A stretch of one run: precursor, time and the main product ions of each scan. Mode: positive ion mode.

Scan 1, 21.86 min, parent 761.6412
184.1329; 100 | 185.0165; 18 | 742.7055; 17 | 743.7090; 4

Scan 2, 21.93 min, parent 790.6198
184.0384; 100 | 185.0192; 34 | 186.0176; 20

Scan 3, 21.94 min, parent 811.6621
184.1690; 100 | 752.5708; 25 | 793.7449; 17 | 751.6651; 13 | 794.6547; 12 | 753.5117; 7 | 184.9964; 6 | 628.5830; 6

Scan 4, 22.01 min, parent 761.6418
184.0403; 100 | 184.9978; 16 | 742.6439; 15

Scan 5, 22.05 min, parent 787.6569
184.0492; 100 | 769.7191; 24 | 185.0461; 21 | 186.0713; 8

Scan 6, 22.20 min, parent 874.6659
184.0212; 100 | 814.5979; 10 | 690.5370; 9 | 691.6232; 8 | 815.5814; 8 | 590.4458; 4

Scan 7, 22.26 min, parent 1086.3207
1038.2667; 100 | 1050.9009; 62 | 958.9763; 45 | 430.2722; 38 | 1069.3849; 38 | 355.2099; 37 | 299.0454; 35 | 295.1878; 32 | 741.6301; 30 | 356.1418; 30 | 1031.4724; 29 | 971.8946; 28 | 251.0518; 27 | 594.2145; 26 | 665.7196; 26 | 1026.7788; 21 | 325.1210; 20 | 1030.7250; 18 | 975.7100; 17 | 791.5069; 16 | 807.9110; 15 | 1052.5117; 15 | 623.6898; 15 | 1043.7670; 15 | 954.7660; 15 | 1070.6241; 13 | 731.1241; 11 | 884.6562; 11

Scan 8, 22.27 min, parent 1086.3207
429.1813; 100 | 1036.8269; 97 | 355.2390; 79 | 1068.8817; 50 | 1026.8551; 43 | 990.9300; 36 | 781.9471; 29 | 281.0721; 29 | 1057.7810; 27 | 1051.2639; 26 | 1012.6727; 23 | 980.1053; 21 | 926.2078; 21 | 1070.9595; 19 | 838.2761; 17 | 704.5345; 16 | 1077.1946; 16 | 909.7534; 15 | 1026.0826; 15 | 962.0953; 14 | 1013.9605; 14 | 894.5135; 14 | 1052.0104; 13 | 1047.0211; 13 | 341.1534; 13 | 922.5000; 13 | 898.7969; 13 | 355.9721; 12

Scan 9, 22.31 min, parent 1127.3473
1110.8420; 100 | 807.7563; 79 | 1077.0651; 63 | 529.3216; 59 | 498.4128; 58 | 1087.0117; 57 | 1094.0126; 57 | 1040.2767; 56 | 1075.7926; 55 | 1112.0100; 49 | 517.5264; 46 | 1046.5116; 38 | 925.9652; 36 | 429.4730; 32 | 840.8361; 31 | 548.6911; 30 | 1043.3832; 27 | 1078.1138; 25 | 1031.8008; 25 | 499.6032; 23 | 579.7126; 21 | 1093.0059; 20 | 1069.8075; 19 | 966.2537; 19 | 977.1017; 19 | 669.1357; 17 | 503.3207; 15 | 624.6124; 12

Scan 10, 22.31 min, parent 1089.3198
1040.0135; 100 | 1054.0183; 93 | 1030.5231; 55 | 934.8159; 44 | 911.7245; 40 | 976.8839; 40 | 577.2841; 39 | 674.9650; 28 | 269.1083; 26 | 602.6943; 26 | 846.6897; 24 | 1032.4209; 23 | 356.1033; 21 | 446.1447; 21 | 578.2021; 20 | 579.2206; 19 | 429.0667; 19 | 430.2938; 18 | 712.7139; 18 | 1040.7203; 18 | 584.7882; 17 | 595.3318; 16 | 918.5821; 15 | 1072.0259; 13 | 503.9397; 12 | 1072.8845; 12 | 575.7626; 11 | 574.6699; 10

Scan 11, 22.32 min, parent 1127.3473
1109.8143; 100 | 1024.5687; 50 | 498.4653; 38 | 810.7957; 33 | 1091.9084; 32 | 779.0168; 32 | 1068.7319; 31 | 1039.5063; 30 | 807.7727; 30 | 1094.7003; 25 | 1099.9590; 24 | 1041.5967; 21 | 831.7138; 20 | 1103.9628; 20 | 918.4548; 19 | 871.3457; 19 | 965.0947; 19 | 516.8106; 18 | 777.5718; 17 | 1093.2172; 17 | 808.5729; 17 | 1105.2018; 16 | 812.1674; 16 | 803.3724; 16 | 951.0060; 16 | 475.1993; 15 | 923.5396; 15 | 468.3789; 15

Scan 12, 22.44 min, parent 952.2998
903.2386; 100 | 237.0644; 16 | 902.3365; 12 | 681.1281; 7

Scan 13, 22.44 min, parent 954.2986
237.0794; 100 | 238.0801; 24 | 239.0761; 19 | 311.0981; 5 | 163.0605; 5 | 207.0690; 5 | 223.0638; 4

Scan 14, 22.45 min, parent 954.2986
905.2219; 100 | 904.2419; 60 | 237.0503; 14 | 238.0351; 5 | 683.1781; 4

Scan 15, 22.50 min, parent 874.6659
184.0493; 100 | 874.6636; 20 | 814.6354; 12 | 815.6146; 6 | 856.6279; 5

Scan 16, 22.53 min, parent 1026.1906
728.9232; 100 | 149.0450; 53 | 221.0845; 51 | 594.9370; 49 | 534.9703; 36 | 147.0658; 32 | 654.9042; 32 | 460.9520; 32 | 400.9849; 30 | 742.9747; 26 | 281.0513; 23 | 668.9567; 19 | 341.0177; 15 | 608.9897; 15 | 225.0432; 12 | 475.0035; 11 | 326.9661; 10 | 207.0325; 10 | 239.0953; 9 | 299.0621; 9 | 359.0285; 7 | 344.9774; 7 | 816.9955; 6 | 355.0699; 5 | 266.9993; 5 | 415.0364; 5 | 285.0102; 5 | 418.9953; 5

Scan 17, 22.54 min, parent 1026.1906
993.1697; 100 | 905.1565; 27 | 1009.1404; 15

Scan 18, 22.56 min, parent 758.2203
281.0514; 100 | 341.0181; 70 | 415.0372; 45 | 221.0846; 45 | 149.0450; 41 | 299.0621; 40 | 355.0705; 37 | 359.0289; 30 | 147.0659; 26 | 225.0433; 18 | 429.0889; 14 | 207.0327; 13 | 326.9663; 13 | 344.9769; 10 | 282.0518; 9 | 239.0952; 8 | 342.0183; 8 | 285.0098; 8 | 266.9993; 8 | 416.0379; 7 | 475.0036; 6 | 400.9852; 5 | 356.0709; 5 | 300.0626; 4

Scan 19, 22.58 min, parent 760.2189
281.0513; 100 | 341.0178; 63 | 149.0449; 59 | 221.0844; 54 | 282.0516; 44 | 283.0484; 43 | 299.0619; 42 | 343.0156; 41 | 147.0657; 37 | 417.0348; 35 | 342.0181; 34 | 355.0702; 32 | 415.0367; 30 | 184.0734; 26 | 359.0286; 26 | 416.0374; 25 | 357.0675; 23 | 225.0431; 22 | 356.0708; 18 | 361.0261; 18 | 300.0622; 17 | 301.0591; 17 | 207.0326; 16 | 360.0291; 15 | 222.0850; 14 | 223.0802; 12 | 326.9651; 12 | 431.0868; 10

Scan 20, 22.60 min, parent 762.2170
281.0513; 100 | 283.0485; 84 | 282.0516; 81 | 149.0450; 80 | 343.0158; 67 | 221.0845; 60 | 342.0180; 59 | 341.0177; 51 | 147.0657; 48 | 417.0355; 47 | 299.0620; 43 | 184.0734; 41 | 418.0348; 36 | 301.0591; 35 | 344.0157; 34 | 416.0369; 33 | 356.0706; 32 | 284.0493; 31 | 300.0625; 31 | 357.0683; 31 | 361.0267; 30 | 222.0848; 27 | 638.5847; 27 | 355.0707; 26 | 223.0805; 25 | 225.0433; 25 | 415.0371; 21 | 360.0290; 21

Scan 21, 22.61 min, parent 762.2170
506.0873; 100 | 505.1102; 95 | 281.0366; 78 | 283.0479; 77 | 282.0361; 58 | 431.0714; 57 | 638.6140; 47 | 504.1176; 46 | 507.0657; 44 | 432.0651; 40 | 430.1052; 31 | 284.0227; 30 | 503.1453; 22 | 429.0840; 19 | 433.0425; 19 | 343.0083; 16 | 298.9942; 14 | 300.9907; 14 | 357.0673; 14 | 285.0358; 11 | 299.9943; 11 | 356.0923; 11 | 340.9707; 10 | 358.0573; 10 | 342.0139; 10 | 344.0013; 9 | 744.0172; 9 | 355.0700; 8

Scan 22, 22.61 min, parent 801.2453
184.0428; 100 | 782.6481; 24 | 185.0456; 13

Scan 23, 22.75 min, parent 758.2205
281.0512; 100 | 341.0179; 74 | 415.0370; 47 | 149.0449; 41 | 221.0844; 41 | 299.0619; 41 | 355.0702; 39 | 184.0734; 34 | 359.0287; 31 | 147.0657; 26 | 225.0430; 19 | 429.0888; 13 | 326.9659; 13 | 207.0325; 13 | 344.9769; 9 | 340.2921; 8 | 339.2889; 8 | 266.9991; 7 | 285.0097; 7 | 239.0950; 7 | 475.0031; 5 | 400.9852; 4

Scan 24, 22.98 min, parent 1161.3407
1113.3789; 100 | 341.1456; 34 | 820.7523; 23 | 864.7332; 22 | 356.2750; 19 | 877.7764; 18 | 505.1160; 15 | 880.6638; 12 | 639.2979; 12 | 1126.9470; 11 | 553.8399; 10 | 578.2213; 10 | 281.0943; 9 | 355.0796; 8 | 1104.0048; 8 | 825.1604; 8 | 1144.1362; 7 | 502.9857; 6 | 782.8876; 6 | 343.1740; 5 | 429.0678; 5

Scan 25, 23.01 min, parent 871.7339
688.5308; 100 | 184.0733; 25 | 812.5703; 18 | 722.2705; 17 | 104.1077; 16 | 371.7273; 15 | 734.8936; 14 | 686.5397; 14 | 212.7820; 14 | 667.7838; 13 | 256.0744; 13 | 191.2345; 13 | 351.7996; 13 | 705.2858; 13 | 187.2211; 12 | 147.8466; 12 | 234.9098; 12 | 694.6506; 12 | 110.9580; 12

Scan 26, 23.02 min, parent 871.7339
688.5671; 100 | 871.7245; 80 | 812.6430; 76 | 813.7023; 12 | 811.6941; 12 | 853.7932; 10 | 854.7410; 9 | 633.5212; 8 | 687.6777; 8 | 835.8739; 7 | 794.6552; 6

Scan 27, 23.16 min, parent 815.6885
184.1098; 100 | 185.0272; 18 | 796.7176; 17 | 797.7383; 12

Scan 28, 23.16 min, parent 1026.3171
977.5859; 100 | 978.3422; 93 | 976.8480; 31 | 237.0756; 18 | 755.2618; 7 | 756.2328; 5 | 681.1615; 4

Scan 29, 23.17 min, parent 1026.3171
977.3459; 100 | 976.3910; 13 | 237.1196; 12 | 755.2032; 7

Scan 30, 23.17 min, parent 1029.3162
237.0793; 100 | 238.0802; 28 | 239.0760; 22 | 223.0642; 7 | 207.0681; 6

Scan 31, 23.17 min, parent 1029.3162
979.2852; 100 | 980.2012; 79 | 978.4235; 15 | 237.0140; 10 | 238.0230; 4 | 757.2029; 4

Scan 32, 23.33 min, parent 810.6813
184.0733; 100 | 627.5881; 85 | 751.5807; 36 | 146.9818; 13 | 626.5826; 13 | 185.0768; 5 | 262.2523; 4

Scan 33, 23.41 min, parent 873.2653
813.6068; 100 | 812.7546; 45 | 814.5862; 42 | 854.6666; 30 | 855.6998; 15 | 863.8868; 12 | 690.6419; 10 | 864.7957; 7 | 689.5108; 7 | 835.3553; 7 | 710.5154; 5 | 836.8804; 5 | 824.7036; 5 | 693.6255; 5 | 792.8654; 5 | 787.6392; 4 | 637.4520; 4 | 838.8217; 4 | 862.8126; 4 | 597.3820; 4

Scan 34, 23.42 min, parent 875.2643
816.7002; 100 | 815.7645; 85 | 184.1073; 55 | 692.7062; 29 | 856.7246; 24 | 550.3668; 21 | 815.0784; 13 | 840.5328; 12 | 838.8747; 12 | 852.7667; 9 | 312.9197; 8 | 691.5305; 8 | 542.3893; 8 | 858.7769; 7 | 551.1670; 7 | 577.6937; 7 | 759.5956; 6 | 836.6721; 6 | 795.5972; 5 | 587.6171; 5 | 817.9266; 5 | 762.7605; 4 | 857.8632; 4 | 679.4073; 4

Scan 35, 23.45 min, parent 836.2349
652.6004; 100 | 776.5934; 28 | 357.0673; 16 | 146.9816; 11 | 221.0842; 10 | 355.0703; 10 | 356.0703; 9 | 283.0481; 8 | 149.0450; 8 | 281.0514; 7 | 653.6060; 7 | 184.0732; 6 | 223.0811; 6 | 358.0674; 5 | 282.0514; 5 | 417.0343; 4

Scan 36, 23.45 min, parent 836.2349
776.6013; 100 | 777.5920; 39 | 357.0541; 35 | 356.0562; 18 | 355.0536; 17 | 358.0276; 13 | 359.0533; 9 | 505.0667; 7 | 283.0255; 6 | 281.0029; 6 | 282.0019; 5 | 431.0362; 5 | 507.0714; 4 | 652.6023; 4

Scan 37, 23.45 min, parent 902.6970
184.0106; 100 | 902.6872; 21 | 842.6472; 19 | 592.4712; 8 | 843.7288; 7 | 719.7407; 4

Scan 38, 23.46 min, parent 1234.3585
1186.1797; 100 | 429.0898; 27 | 1200.3627; 18 | 828.3290; 16 | 1186.8914; 15 | 1184.6672; 13 | 503.2905; 12 | 356.1885; 12 | 1217.0107; 10 | 325.1195; 9 | 840.5051; 8 | 355.0773; 8 | 841.4532; 8 | 608.8965; 7 | 371.2066; 7 | 1174.8693; 7 | 725.2366; 6 | 823.9500; 6 | 890.0437; 5 | 360.2366; 5 | 281.0954; 5 | 1068.6921; 5 | 1188.9829; 5 | 519.2630; 4 | 327.2049; 4 | 430.4121; 4

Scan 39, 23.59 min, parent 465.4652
411.4263; 100 | 465.4657; 16 | 391.3746; 15 | 373.3956; 5

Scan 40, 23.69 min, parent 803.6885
184.0530; 100 | 785.6865; 18 | 185.0948; 17 | 186.1047; 6

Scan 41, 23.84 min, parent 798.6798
184.0733; 100 | 185.0774; 6 | 615.6290; 4 | 124.9994; 4

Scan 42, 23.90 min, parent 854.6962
184.0405; 100 | 794.6824; 19 | 795.6469; 14 | 185.0500; 4

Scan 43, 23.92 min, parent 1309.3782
1261.2980; 100 | 1260.6516; 34 | 503.2977; 32 | 341.0378; 25 | 429.1169; 23 | 1275.0659; 21 | 354.9985; 20 | 431.1521; 17 | 430.0397; 14 | 355.9645; 13 | 1222.0289; 13 | 824.8402; 11 | 800.3397; 11 | 280.9496; 11 | 1259.6393; 9 | 504.0684; 9 | 343.7208; 8 | 1276.7734; 8 | 1078.7994; 6 | 1249.7067; 6 | 1189.1885; 6 | 505.1267; 6 | 823.7363; 5 | 370.1915; 5 | 1047.7543; 5 | 1114.8168; 4 | 999.0739; 4 | 415.1147; 4

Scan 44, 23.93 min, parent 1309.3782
1260.1583; 100 | 429.0569; 45 | 355.0793; 39 | 356.0468; 23 | 503.1929; 21 | 430.1518; 20 | 1274.2242; 16 | 504.0017; 12 | 575.9901; 11 | 359.0337; 9 | 340.9382; 9 | 1267.8014; 9 | 1259.0680; 9 | 1221.1450; 8 | 610.0729; 7 | 1258.1198; 7 | 488.8473; 7 | 1290.8959; 6 | 1244.4142; 6 | 1242.6375; 6 | 324.9705; 6 | 1273.3196; 6 | 281.1037; 5 | 912.9498; 5 | 1247.9805; 5

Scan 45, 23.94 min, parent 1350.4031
1292.9330; 100 | 625.4402; 87 | 1333.5419; 78 | 1289.1055; 70 | 807.5809; 54 | 1332.6466; 52 | 1309.9457; 46 | 720.4824; 46 | 1265.7804; 45 | 1266.6991; 42 | 1335.2716; 36 | 1082.2366; 31 | 815.6075; 30 | 1302.8154; 30 | 1065.4386; 27 | 1291.8658; 27 | 1033.5795; 25 | 1054.5667; 20 | 932.7605; 19 | 1163.5909; 19 | 1307.6926; 19 | 959.8279; 18 | 1308.9503; 17 | 1174.0896; 16 | 1262.0234; 15 | 1018.5292; 14 | 745.6632; 10

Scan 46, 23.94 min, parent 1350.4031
1332.1062; 100 | 921.7354; 97 | 1304.1390; 87 | 1302.0963; 68 | 1292.8525; 63 | 1291.0780; 59 | 1108.9375; 59 | 620.4973; 55 | 1333.0581; 53 | 1313.7004; 52 | 1315.1725; 44 | 1312.6394; 43 | 1307.8020; 34 | 837.7174; 32 | 839.6031; 32 | 854.7563; 28 | 867.9665; 24 | 707.6143; 21 | 729.1271; 18 | 1229.6025; 17 | 1232.8463; 16 | 1188.1212; 16 | 1297.0927; 14

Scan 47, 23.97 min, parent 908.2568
221.0845; 100 | 341.0178; 98 | 355.0703; 98 | 281.0512; 71 | 149.0449; 55 | 343.0158; 53 | 357.0678; 51 | 356.0707; 45 | 342.0182; 45 | 359.0286; 41 | 225.0431; 38 | 147.0657; 33 | 299.0620; 31 | 207.0326; 27 | 282.0517; 25 | 266.9992; 24 | 222.0848; 24 | 429.0884; 24 | 285.0096; 23 | 361.0261; 23 | 283.0485; 23 | 431.0874; 21 | 360.0290; 18 | 223.0806; 18 | 239.0951; 17 | 400.9848; 16 | 415.0368; 16 | 430.0897; 15

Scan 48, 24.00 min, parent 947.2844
928.9470; 100 | 864.8737; 73 | 929.9626; 51 | 708.5663; 48 | 680.5259; 47 | 887.0454; 41 | 910.8091; 36 | 815.7951; 34 | 887.6744; 34 | 837.8557; 30 | 796.6246; 28 | 842.2101; 26 | 764.6075; 25 | 549.4906; 23 | 865.8043; 22 | 915.3041; 19 | 911.4488; 19 | 871.8060; 17 | 920.1367; 16 | 760.7222; 16 | 927.5029; 16 | 813.2090; 16 | 884.6412; 14 | 937.9805; 13 | 735.8679; 13 | 505.4520; 13 | 890.1339; 12 | 832.6542; 12

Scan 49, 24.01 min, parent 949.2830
931.9032; 100 | 932.9448; 97 | 913.4230; 87 | 931.2843; 77 | 815.8344; 66 | 429.1566; 63 | 601.4894; 48 | 817.8887; 48 | 837.7453; 45 | 889.6822; 40 | 710.8436; 40 | 680.6818; 28 | 336.1023; 28 | 766.2502; 28 | 322.9387; 24 | 912.6437; 23 | 309.1624; 20 | 318.0246; 18 | 871.7639; 16 | 626.7997; 15 | 289.0161; 15 | 936.9506; 15 | 867.0403; 14 | 859.1105; 11 | 693.6165; 10 | 838.9278; 10 | 768.5916; 9

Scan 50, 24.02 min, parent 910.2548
431.0779; 100 | 432.0656; 56 | 430.1077; 55 | 429.0906; 54 | 357.0358; 48 | 355.0613; 38 | 356.0894; 34 | 433.0446; 33 | 343.0004; 22 | 358.0535; 18 | 340.9905; 16 | 342.0026; 14 | 359.0606; 12 | 281.0201; 11 | 283.0001; 10 | 282.0346; 8 | 893.2679; 8 | 505.0836; 8 | 343.9974; 7 | 892.4677; 7 | 267.0206; 7 | 268.9525; 5

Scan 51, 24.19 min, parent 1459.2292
1337.1154; 100 | 1323.1145; 55 | 1411.1296; 45 | 1249.0453; 35 | 1235.0013; 32 | 1425.0867; 29 | 1336.3002; 28 | 1322.4369; 24 | 1353.0570; 24 | 1410.2599; 19 | 1248.2443; 18 | 1427.0648; 14 | 1424.0312; 13 | 1234.0967; 12 | 1161.0681; 12 | 1426.1674; 9 | 1175.1262; 8 | 1263.2023; 7 | 1335.2224; 7 | 1352.1234; 7 | 1442.9563; 7 | 1160.0802; 6 | 1147.0125; 5 | 1247.0107; 4 | 1321.4421; 4 | 1146.0399; 4

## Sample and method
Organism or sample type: Homo sapiens
Study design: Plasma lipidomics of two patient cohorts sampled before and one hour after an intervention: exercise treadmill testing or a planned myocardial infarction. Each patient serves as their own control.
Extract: modified Folch chloroform/methanol
Method: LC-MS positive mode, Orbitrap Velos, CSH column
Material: plasma
Title: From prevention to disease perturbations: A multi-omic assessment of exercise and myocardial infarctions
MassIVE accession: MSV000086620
